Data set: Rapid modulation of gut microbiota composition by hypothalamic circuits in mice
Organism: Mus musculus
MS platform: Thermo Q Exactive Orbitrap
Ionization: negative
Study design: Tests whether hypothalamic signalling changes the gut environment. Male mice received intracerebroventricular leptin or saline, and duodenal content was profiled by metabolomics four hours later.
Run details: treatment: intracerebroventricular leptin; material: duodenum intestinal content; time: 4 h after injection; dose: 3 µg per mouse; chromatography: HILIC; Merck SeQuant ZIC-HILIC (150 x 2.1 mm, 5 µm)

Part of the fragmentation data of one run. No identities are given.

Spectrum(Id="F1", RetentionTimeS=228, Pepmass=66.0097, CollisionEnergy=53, Mz=[62.198, 66.010], h=[2.1, 100.0])

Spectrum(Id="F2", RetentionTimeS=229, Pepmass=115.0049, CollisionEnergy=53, Mz=[50.754, 64.286, 76.610, 85.605], h=[70.3, 100.0, 96.3, 93.1])

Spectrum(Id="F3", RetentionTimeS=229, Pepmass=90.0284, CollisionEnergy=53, Mz=[65.881, 75.897, 90.028], h=[45.9, 43.4, 100.0])

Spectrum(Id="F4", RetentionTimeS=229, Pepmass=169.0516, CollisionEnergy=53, Mz=[57.742, 59.908, 63.432, 65.845, 74.859, 82.129, 83.793, 99.221, 124.951, 127.419], h=[72.6, 72.6, 90.2, 83.9, 82.9, 72.3, 82.2, 100.0, 81.8, 88.0])

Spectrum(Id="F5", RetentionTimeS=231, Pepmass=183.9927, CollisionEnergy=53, Mz=[68.996, 69.076, 69.999, 91.993, 102.944, 112.987, 113.991, 171.809], h=[100.0, 5.2, 42.5, 6.0, 5.3, 8.0, 16.6, 5.1])

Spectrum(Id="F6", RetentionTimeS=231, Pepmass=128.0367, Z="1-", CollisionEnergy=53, Mz=[84.899, 91.992, 97.869, 128.037], h=[33.4, 48.5, 23.4, 100.0])

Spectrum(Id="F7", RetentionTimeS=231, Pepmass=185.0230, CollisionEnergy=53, Mz=[61.750, 68.996, 74.967, 78.606, 88.257, 91.991, 139.340, 146.408, 150.512, 156.566, 182.321], h=[39.2, 100.0, 38.6, 39.9, 37.3, 52.4, 45.9, 41.3, 51.9, 40.5, 38.1])

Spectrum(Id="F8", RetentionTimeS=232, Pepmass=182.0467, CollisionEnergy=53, Mz=[57.781, 65.779, 91.991, 100.144, 108.047, 111.752, 121.812, 138.058, 147.325], h=[21.1, 19.6, 100.0, 23.2, 34.3, 25.3, 23.6, 39.6, 25.2])

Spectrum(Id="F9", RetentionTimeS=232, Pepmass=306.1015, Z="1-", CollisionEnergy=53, Mz=[77.031, 79.958, 91.992, 214.013, 260.842, 306.099], h=[14.4, 100.0, 16.8, 14.5, 16.3, 19.3])

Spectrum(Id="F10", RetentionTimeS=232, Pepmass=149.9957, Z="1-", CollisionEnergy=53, Mz=[56.434, 92.743, 93.063, 115.964, 131.605], h=[72.9, 81.8, 81.0, 100.0, 100.0])

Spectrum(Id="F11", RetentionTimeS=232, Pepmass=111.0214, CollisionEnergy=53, Mz=[80.702, 84.360, 105.347], h=[81.9, 87.5, 100.0])

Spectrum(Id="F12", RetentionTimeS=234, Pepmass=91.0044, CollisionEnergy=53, Mz=[52.433, 62.288, 62.949, 63.841, 74.144, 76.250, 80.441], h=[78.8, 75.2, 83.3, 90.9, 100.0, 86.3, 97.7])

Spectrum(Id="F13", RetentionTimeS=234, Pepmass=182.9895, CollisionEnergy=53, Mz=[68.996, 112.987], h=[100.0, 24.1])

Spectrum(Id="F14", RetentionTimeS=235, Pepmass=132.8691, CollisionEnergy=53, Mz=[68.996, 69.087, 71.008, 71.042, 84.060, 85.958, 112.987, 132.869], h=[100.0, 8.3, 8.7, 8.9, 9.3, 8.3, 16.9, 64.2])

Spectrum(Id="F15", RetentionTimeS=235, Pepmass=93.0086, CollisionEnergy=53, Mz=[56.935, 65.015, 65.999, 68.060, 93.010], h=[25.5, 88.7, 39.5, 23.4, 100.0])

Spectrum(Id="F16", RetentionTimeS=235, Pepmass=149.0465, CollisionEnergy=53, Mz=[60.733, 68.988, 75.463, 75.622, 76.350, 91.990, 101.835, 104.299, 130.295, 132.161, 145.448], h=[60.2, 50.2, 52.8, 62.8, 54.3, 100.0, 62.4, 55.4, 53.6, 53.6, 74.6])

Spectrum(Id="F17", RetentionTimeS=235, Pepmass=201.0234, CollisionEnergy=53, Mz=[51.215, 68.273, 79.435, 80.966, 86.509, 91.992, 156.163, 173.242], h=[15.4, 14.7, 17.9, 100.0, 17.3, 36.3, 20.7, 16.9])

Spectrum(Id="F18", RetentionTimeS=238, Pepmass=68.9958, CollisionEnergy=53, Mz=[51.236, 51.730, 62.220, 62.520, 64.392, 67.384], h=[81.7, 93.1, 93.9, 100.0, 88.9, 94.9])

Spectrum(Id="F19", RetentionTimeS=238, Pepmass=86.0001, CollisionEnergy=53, Mz=[54.929, 55.974, 69.081, 86.000], h=[7.9, 7.0, 7.7, 100.0])

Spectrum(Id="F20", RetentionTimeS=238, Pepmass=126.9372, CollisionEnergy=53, Mz=[54.631, 64.550, 73.553, 82.947, 98.250, 102.259, 102.856], h=[16.7, 17.9, 14.7, 100.0, 21.9, 18.3, 18.4])

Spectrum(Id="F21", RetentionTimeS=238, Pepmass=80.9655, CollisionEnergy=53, Mz=[53.987, 54.598, 70.403, 74.918, 80.966], h=[7.8, 7.6, 11.4, 10.0, 100.0])

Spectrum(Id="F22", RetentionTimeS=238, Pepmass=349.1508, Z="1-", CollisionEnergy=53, Mz=[58.792, 75.009, 104.505, 120.867, 139.626, 193.369, 349.153], h=[57.3, 79.2, 63.3, 75.6, 64.9, 68.1, 100.0])

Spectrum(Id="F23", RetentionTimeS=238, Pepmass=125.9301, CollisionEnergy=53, Mz=[53.139, 54.719, 60.055, 100.223, 125.930], h=[32.0, 43.4, 34.7, 40.4, 100.0])

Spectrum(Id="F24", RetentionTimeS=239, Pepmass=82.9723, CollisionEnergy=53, Mz=[55.798, 70.027, 71.118], h=[90.5, 80.6, 100.0])

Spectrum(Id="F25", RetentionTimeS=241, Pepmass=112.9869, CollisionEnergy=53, Mz=[68.996, 91.991, 112.987], h=[100.0, 3.3, 3.4])

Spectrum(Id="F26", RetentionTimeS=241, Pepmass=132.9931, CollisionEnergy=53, Mz=[59.038, 68.996, 91.991, 99.946, 119.867], h=[7.6, 100.0, 9.9, 8.1, 7.9])

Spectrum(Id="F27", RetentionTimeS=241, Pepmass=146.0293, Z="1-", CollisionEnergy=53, Mz=[91.992, 99.426], h=[99.4, 100.0])

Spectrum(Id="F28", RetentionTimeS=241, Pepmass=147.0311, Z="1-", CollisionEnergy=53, Mz=[51.052, 68.855, 87.658, 92.337, 101.025, 126.348], h=[81.0, 82.1, 81.6, 95.8, 100.0, 81.0])

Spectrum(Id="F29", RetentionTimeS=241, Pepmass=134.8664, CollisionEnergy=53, Mz=[65.014, 69.916, 89.025, 91.992, 92.026, 134.867], h=[24.1, 17.9, 25.1, 63.7, 38.3, 100.0])

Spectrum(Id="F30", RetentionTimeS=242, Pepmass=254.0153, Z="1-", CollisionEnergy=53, Mz=[54.126, 61.988, 67.194, 78.669, 91.994, 115.419, 121.314, 144.587, 232.763], h=[12.9, 100.0, 15.2, 14.8, 28.6, 18.6, 19.3, 20.6, 22.4])

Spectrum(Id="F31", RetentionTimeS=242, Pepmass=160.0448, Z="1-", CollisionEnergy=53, Mz=[59.932, 69.056, 91.991, 94.049, 137.106], h=[46.2, 40.6, 100.0, 40.6, 51.4])

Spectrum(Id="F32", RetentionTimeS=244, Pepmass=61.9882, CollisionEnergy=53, Mz=[61.988], h=[100.0])

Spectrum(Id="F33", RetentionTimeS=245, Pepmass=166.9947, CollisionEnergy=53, Mz=[68.996, 91.991, 138.001, 144.058, 150.861], h=[100.0, 83.3, 28.4, 25.2, 23.2])

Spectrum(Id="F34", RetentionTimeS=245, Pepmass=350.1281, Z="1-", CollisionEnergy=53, Mz=[79.958, 124.009, 134.960, 183.052], h=[100.0, 27.7, 13.8, 14.8])

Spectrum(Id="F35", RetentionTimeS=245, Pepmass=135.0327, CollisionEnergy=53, Mz=[89.025, 91.991, 92.026, 103.958, 135.033], h=[22.0, 100.0, 39.9, 21.8, 44.2])

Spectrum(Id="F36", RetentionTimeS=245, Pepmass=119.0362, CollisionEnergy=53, Mz=[53.111, 64.518, 66.347, 68.596, 75.687, 75.765, 82.353, 88.799], h=[100.0, 78.8, 81.5, 96.3, 86.0, 83.7, 88.0, 82.9])

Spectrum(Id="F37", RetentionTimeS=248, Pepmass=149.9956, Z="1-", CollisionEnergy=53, Mz=[60.076, 63.972, 91.993, 106.006, 113.033, 149.996], h=[39.2, 28.6, 39.1, 70.4, 34.5, 100.0])

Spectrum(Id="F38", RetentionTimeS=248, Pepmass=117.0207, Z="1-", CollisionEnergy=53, Mz=[50.021, 73.030, 99.010, 117.021], h=[4.2, 100.0, 10.0, 29.0])

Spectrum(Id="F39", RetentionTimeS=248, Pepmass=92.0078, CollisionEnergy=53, Mz=[56.551, 56.856, 63.100, 63.789, 77.830, 80.679, 83.225], h=[72.8, 60.6, 68.6, 65.4, 100.0, 70.0, 72.1])

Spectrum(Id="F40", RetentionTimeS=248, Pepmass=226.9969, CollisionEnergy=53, Mz=[95.738, 95.960, 96.396, 105.147, 112.377, 135.227, 149.136, 199.193], h=[87.0, 81.5, 80.9, 79.2, 87.7, 88.9, 87.0, 100.0])

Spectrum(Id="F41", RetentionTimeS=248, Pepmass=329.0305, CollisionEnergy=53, Mz=[79.958, 91.989, 91.994, 124.009, 253.718, 266.970, 294.186, 329.033], h=[100.0, 19.4, 20.0, 29.2, 9.2, 9.7, 10.3, 14.4])

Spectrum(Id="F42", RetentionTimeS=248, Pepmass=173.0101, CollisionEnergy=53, Mz=[52.716, 54.116, 65.436, 76.671, 91.992, 157.106], h=[52.7, 57.0, 68.0, 74.3, 100.0, 69.1])

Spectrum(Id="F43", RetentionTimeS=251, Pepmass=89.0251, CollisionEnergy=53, Mz=[71.014, 72.995, 73.075, 87.009, 89.025], h=[3.6, 1.5, 1.8, 2.2, 100.0])

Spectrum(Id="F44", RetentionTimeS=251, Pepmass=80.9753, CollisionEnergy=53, Mz=[52.457, 53.092, 55.034, 73.204, 76.687], h=[86.8, 79.1, 90.5, 100.0, 93.8])

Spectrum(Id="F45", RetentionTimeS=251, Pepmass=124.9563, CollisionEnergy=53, Mz=[79.958, 91.989, 91.994, 96.961, 102.089], h=[18.1, 18.7, 15.6, 100.0, 12.7])

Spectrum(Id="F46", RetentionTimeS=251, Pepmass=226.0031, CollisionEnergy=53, Mz=[79.957, 86.703, 91.992], h=[100.0, 42.7, 43.8])

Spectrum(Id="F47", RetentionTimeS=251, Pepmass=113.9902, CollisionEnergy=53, Mz=[52.000, 52.915, 59.089, 68.996, 69.999, 91.991, 95.879, 99.133], h=[31.7, 29.2, 35.5, 38.2, 56.9, 100.0, 37.5, 38.1])

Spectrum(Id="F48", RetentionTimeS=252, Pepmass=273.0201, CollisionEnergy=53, Mz=[57.958, 60.136, 60.455, 63.961, 67.347, 68.996, 73.197, 75.835, 82.343, 98.590, 102.303, 110.585, 253.385], h=[54.8, 54.1, 51.4, 50.6, 47.9, 100.0, 54.5, 49.3, 60.9, 72.6, 71.2, 59.3, 60.2])

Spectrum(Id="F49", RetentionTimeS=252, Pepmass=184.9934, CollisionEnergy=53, Mz=[65.770, 66.171, 68.996, 69.722, 85.277, 91.990, 112.892, 122.687], h=[38.5, 33.2, 100.0, 42.9, 37.6, 71.2, 46.7, 43.6])

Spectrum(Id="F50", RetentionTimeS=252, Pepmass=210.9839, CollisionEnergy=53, Mz=[61.991, 63.964, 65.067, 91.992], h=[44.8, 36.9, 41.1, 100.0])

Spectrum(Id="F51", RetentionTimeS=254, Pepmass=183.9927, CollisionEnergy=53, Mz=[54.928, 68.996, 69.999, 91.990, 112.987, 113.990], h=[5.9, 100.0, 58.1, 7.6, 8.0, 25.5])

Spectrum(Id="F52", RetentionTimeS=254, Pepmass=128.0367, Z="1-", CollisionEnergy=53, Mz=[55.969, 91.990, 91.995, 98.857, 106.977, 121.929, 128.037], h=[21.9, 100.0, 36.3, 22.7, 22.1, 20.7, 58.8])

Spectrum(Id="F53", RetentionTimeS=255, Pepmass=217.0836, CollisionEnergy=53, Mz=[57.051, 73.506, 91.992, 110.775, 137.097, 197.399], h=[51.7, 48.1, 100.0, 62.9, 60.0, 60.5])

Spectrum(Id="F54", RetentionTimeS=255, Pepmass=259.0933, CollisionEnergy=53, Mz=[70.971, 77.973, 91.988, 91.993, 106.072], h=[64.5, 57.8, 100.0, 98.9, 60.8])

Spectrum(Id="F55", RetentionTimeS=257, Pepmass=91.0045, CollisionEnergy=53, Mz=[53.159, 61.597, 62.646, 70.467, 87.342, 88.218], h=[85.0, 82.8, 89.9, 91.5, 100.0, 95.5])

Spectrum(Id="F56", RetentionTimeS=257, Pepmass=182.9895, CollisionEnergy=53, Mz=[68.996, 112.987], h=[100.0, 25.5])

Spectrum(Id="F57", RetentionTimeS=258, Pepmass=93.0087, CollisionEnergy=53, Mz=[51.657, 54.503, 54.506, 65.014, 71.578, 93.010], h=[29.1, 29.1, 31.2, 90.9, 31.8, 100.0])

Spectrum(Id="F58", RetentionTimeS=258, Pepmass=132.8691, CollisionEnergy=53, Mz=[68.996, 91.992, 98.979, 112.987, 132.869], h=[100.0, 17.9, 9.4, 14.8, 53.1])

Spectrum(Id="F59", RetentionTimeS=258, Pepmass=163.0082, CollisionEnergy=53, Mz=[61.895, 75.026, 80.966, 91.990], h=[14.5, 14.3, 100.0, 67.3])

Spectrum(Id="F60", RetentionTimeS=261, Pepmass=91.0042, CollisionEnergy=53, Mz=[53.642, 79.993], h=[91.9, 100.0])
